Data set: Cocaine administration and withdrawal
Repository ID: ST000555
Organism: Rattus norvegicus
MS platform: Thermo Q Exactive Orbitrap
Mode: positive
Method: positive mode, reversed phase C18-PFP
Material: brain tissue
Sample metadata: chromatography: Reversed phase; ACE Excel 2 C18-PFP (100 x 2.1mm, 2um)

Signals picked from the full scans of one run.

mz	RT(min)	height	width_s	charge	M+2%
239.2	5.04	6.5e4	3	-	-
330.1	5.04	6.2e4	3	-	-
271.2	5.04	4.7e4	4	-	-
231.2	5.04	3.6e4	7	-	-
533.3	5.04	2.8e4	4	-	-
335.2	5.04	5.6e4	3	-	-
233.2	5.04	4.0e4	13	-	-
558.4	5.04	3.5e4	3	1	-
389.2	5.05	5.6e4	2	1	-
391.2	5.05	5.2e4	3	-	-
563.5	5.05	3.5e4	3	-	-
393.2	5.05	3.0e4	3	-	-
420.1	5.05	2.9e4	2	-	-
334.0	5.06	8.4e4	3	-	-
357.2	5.06	3.1e4	3	-	-
353.3	5.06	3.0e4	3	-	-
525.3	5.06	4.0e4	4	-	-
310.4	5.06	3.8e4	2	-	-
284.1	5.07	7.2e4	2	-	-
267.2	5.07	4.1e4	3	-	-
503.1	5.07	3.0e4	3	-	-
519.9	5.08	8.1e4	3	-	-
400.4	5.08	4.9e4	3	-	-
454.0	5.08	4.3e4	2	-	-
526.3	5.08	3.5e4	4	-	-
545.4	5.09	8.4e4	2	1	19
539.5	5.09	7.7e4	3	-	-
347.2	5.09	6.8e4	2	-	-
262.1	5.09	5.0e4	7	-	-
223.2	5.09	4.5e4	10	-	-
426.4	5.09	3.8e4	2	-	-
193.1	5.09	3.1e4	17	-	-
523.2	5.09	3.0e4	2	-	-
348.2	5.09	2.9e4	7	-	-
282.3	5.09	2.8e4	6	-	-
570.3	5.09	6.0e4	3	-	-
388.3	5.09	3.0e4	3	-	-
194.2	5.09	3.0e4	14	-	-
412.0	5.09	3.0e4	3	-	-
278.0	5.10	1.2e5	3	-	-
